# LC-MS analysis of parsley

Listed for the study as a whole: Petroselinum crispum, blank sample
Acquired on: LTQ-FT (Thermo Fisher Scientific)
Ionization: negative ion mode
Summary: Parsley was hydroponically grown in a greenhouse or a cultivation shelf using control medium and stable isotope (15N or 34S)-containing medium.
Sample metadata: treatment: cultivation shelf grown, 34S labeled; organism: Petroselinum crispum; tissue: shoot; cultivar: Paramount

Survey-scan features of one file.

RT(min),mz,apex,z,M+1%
47.96,1299.7925,8.2e5,1,44
48.17,974.2147,2.9e6,2,100
48.21,649.1394,1.5e7,1,25
48.28,1065.3111,2.4e5,1,60
48.36,989.2217,7.9e5,2,100
48.36,1314.2971,3.0e5,2,117
48.39,1329.3010,3.4e6,1,69
48.39,1329.8047,4.6e5,1,39
48.43,1344.3092,2.3e5,2,137
48.46,1359.3105,4.5e6,1,66
48.46,1004.2275,5.8e5,2,95
48.46,596.2141,3.1e5,1,30
48.46,1276.3762,1.6e5,1,70
48.50,681.1569,4.4e5,-,-
48.50,1359.2460,2.1e5,1,33
48.50,1359.8148,1.5e5,1,48
48.54,635.1616,1.6e6,1,27
48.54,1019.2324,2.8e5,2,103
48.54,1141.2711,2.3e5,1,60
48.54,1135.3537,1.7e5,1,64
48.61,883.3246,1.7e5,1,43
48.64,1077.2760,2.3e5,1,55
48.64,873.3403,1.3e5,1,46
48.68,681.1660,6.9e5,1,32
48.79,855.2558,3.8e6,1,39
48.79,383.1346,1.0e6,1,21
48.79,427.1245,2.2e5,-,-
48.79,429.1403,1.4e5,1,20
48.82,1107.2820,4.5e6,1,49
48.86,679.1501,1.2e7,1,26
48.86,1020.2357,1.8e5,1,14
48.98,1105.4160,7.4e5,1,62
49.05,677.2809,6.1e6,1,31
49.05,1357.4418,3.4e5,1,75
49.18,681.1662,3.1e5,-,-
49.18,640.2038,1.6e5,1,38
49.24,1415.3026,3.2e5,1,79
49.24,491.2134,2.4e5,1,27
49.36,675.2669,2.0e5,1,35
49.39,735.1399,7.7e6,1,32
49.39,647.1613,6.8e5,1,30
49.49,650.1440,2.6e5,-,-
49.49,605.1515,2.4e5,1,29
49.56,709.1984,2.1e5,1,35
49.56,663.1927,1.9e5,1,29
49.62,821.2143,3.8e5,1,41
49.62,447.2236,1.8e5,1,20
49.66,493.2287,1.3e6,1,20
49.66,467.2134,2.5e5,1,20
49.66,1097.3739,1.3e5,1,52
49.83,649.1402,1.0e6,-,-
49.83,691.1511,1.7e5,1,37
49.89,681.3700,1.3e5,1,33
49.92,613.2500,3.3e5,1,29
50.03,1167.2497,2.5e5,1,57
50.03,1197.2607,1.8e5,1,64
50.07,1253.2519,1.7e5,1,66
50.10,1035.2025,6.9e6,1,49
50.10,517.0985,1.6e6,-,-
50.10,473.1088,1.2e6,1,20
50.10,776.1516,4.0e5,2,73
50.10,269.0456,3.9e5,1,18
50.14,563.1043,5.7e5,1,22
50.14,1283.2613,1.5e5,1,77
50.17,1129.3638,1.9e5,1,59
50.20,611.2553,8.9e5,1,25
50.20,765.1517,6.9e5,1,32
50.20,1071.3198,3.4e5,1,52
50.23,965.3324,1.7e5,1,60
50.29,553.2135,1.3e6,1,21
50.33,509.2241,2.3e5,1,23
50.52,493.2286,1.5e6,1,19
50.52,469.2290,2.1e5,1,23
50.55,1011.3361,2.2e5,1,47
50.55,987.4667,1.5e5,1,49
50.62,1041.3478,1.5e5,1,53
50.66,635.2553,6.2e5,1,26
50.66,1065.2173,4.7e5,1,51
50.66,677.1718,2.5e5,1,29
50.69,735.1772,3.4e5,1,35
50.76,299.0561,2.1e5,1,16
50.85,613.2501,2.9e5,1,27
50.85,481.2292,1.8e5,1,21
50.89,675.2660,1.4e6,1,34
50.96,1223.3852,3.4e5,1,73
50.96,591.1930,2.8e5,1,27
51.00,1139.3105,1.7e5,1,53
51.04,1095.2241,4.2e6,1,52
51.04,547.1086,3.3e6,1,20
51.08,503.1196,6.8e5,1,24
51.08,1197.2594,2.5e5,1,58
51.25,469.2290,3.5e5,1,19
51.40,995.3406,1.6e5,1,50
51.50,483.2448,1.6e5,1,20
51.60,493.2285,2.1e6,1,21
51.60,447.2235,3.9e5,1,23
51.67,917.4602,1.8e5,1,43
51.76,469.2284,1.2e7,1,17
51.76,423.2231,3.4e6,1,17
51.76,893.4599,7.0e5,1,40
51.76,1173.4255,6.7e5,1,60
51.76,971.3410,4.7e5,1,43
51.76,1073.3736,3.4e5,1,59
51.76,486.2193,2.8e5,1,22
51.76,1115.3837,2.4e5,1,60
51.76,651.1563,1.9e5,1,33
51.80,749.1931,5.5e5,1,38
51.80,605.1514,1.7e5,1,31
51.91,1003.4610,3.5e5,1,45
51.91,821.3811,1.7e5,1,34
51.97,579.2290,1.3e6,1,23
51.97,535.2395,2.2e5,1,23
52.03,493.2287,8.1e5,-,-
52.06,719.2180,9.5e5,1,32
52.16,693.1658,9.2e5,1,28
52.16,649.1769,1.4e5,1,29
52.41,825.1876,3.7e5,1,37
52.60,533.1763,2.1e5,1,29
52.63,795.1769,5.9e5,1,39
52.75,847.2301,1.4e5,1,39
52.78,639.2499,2.2e5,1,26
52.85,493.2288,2.7e5,1,21
53.20,1019.3038,2.8e5,1,50
53.30,633.1453,4.3e5,1,28
53.37,469.2289,2.1e5,1,19
53.40,573.2552,2.4e5,1,26
53.67,573.1247,3.3e5,1,25
53.82,483.2447,1.6e5,1,20
53.86,653.1502,3.9e5,1,29
53.97,805.2177,2.7e6,1,35
53.97,761.2296,1.7e5,1,36
54.04,541.2503,1.3e5,1,23
54.33,507.1871,2.2e5,1,27
54.43,471.1294,5.0e5,1,21
54.47,623.1392,1.5e6,1,27
54.65,835.2300,2.0e5,1,39
54.69,659.2713,2.9e5,1,34
54.76,483.2443,6.3e5,1,19
54.79,437.2390,1.7e5,1,20
54.97,555.2654,6.7e5,1,23
55.10,699.2505,1.5e5,1,31
55.22,615.1713,1.2e6,1,26
55.22,1173.3111,3.6e5,1,57
55.26,949.3361,1.8e5,1,46
55.34,557.1293,1.1e7,1,27
55.34,1115.2676,2.2e6,1,60
55.34,513.1403,6.5e5,1,25
55.40,1029.2692,5.2e5,1,50
55.44,995.3784,3.1e5,1,46
55.47,471.1296,5.2e5,1,23
55.47,483.2449,2.9e5,1,23
55.64,555.2656,2.8e5,1,25
55.86,1015.3474,2.5e5,1,52
56.02,615.1712,2.4e7,1,30
56.05,1231.3488,1.0e7,1,65
56.05,1087.3128,8.3e5,1,58
56.09,471.1302,7.2e5,1,25
56.12,1029.2712,1.2e6,1,49
56.15,1173.3078,1.7e7,1,60
56.18,1423.3638,1.6e5,2,144
56.21,558.1225,1.7e5,-,-
56.24,964.8363,1.9e5,-,-
56.24,614.1729,1.3e5,-,-
56.28,614.7442,1.9e5,-,-
56.28,517.7205,1.9e5,-,-
56.28,962.2560,1.8e5,-,-
56.28,959.6894,1.5e5,-,-
56.28,516.9766,1.4e5,-,-
56.28,561.1995,1.3e5,-,-
56.32,1118.2795,4.0e6,-,-
56.32,1117.2275,1.9e5,1,25
56.32,1120.2857,1.5e5,1,24
56.32,677.0268,1.4e5,-,-
56.32,1120.6274,1.4e5,-,-
56.32,1116.1790,1.3e5,1,39
56.37,557.1300,4.2e7,-,-
56.37,513.1408,2.6e6,1,25
56.37,559.1369,1.5e6,1,14
56.37,1124.1282,1.4e5,-,-
56.44,1395.3480,9.5e5,-,-
56.44,1119.2833,7.6e5,-,-
56.44,612.6508,1.9e5,-,-
56.44,750.2110,1.8e5,-,-
56.44,519.2148,1.7e5,1,39
56.44,562.0761,1.6e5,-,-
56.44,748.6500,1.5e5,-,-
56.44,557.1064,1.3e5,-,-
56.48,1395.8503,6.3e5,1,21
56.48,557.1184,3.3e5,-,-
56.48,1115.3226,2.5e5,1,69
56.48,557.1113,1.4e5,-,-
56.52,1115.2659,7.4e7,1,60
56.52,1115.7732,6.7e5,1,33
56.52,843.1053,2.4e5,-,-
56.52,562.9556,1.8e5,-,-
56.52,967.4304,1.6e5,-,-
56.56,1115.1684,2.7e5,-,-
56.56,1396.3510,2.7e5,1,17
56.56,223.0607,1.6e5,-,-
56.56,747.0955,1.4e5,-,-
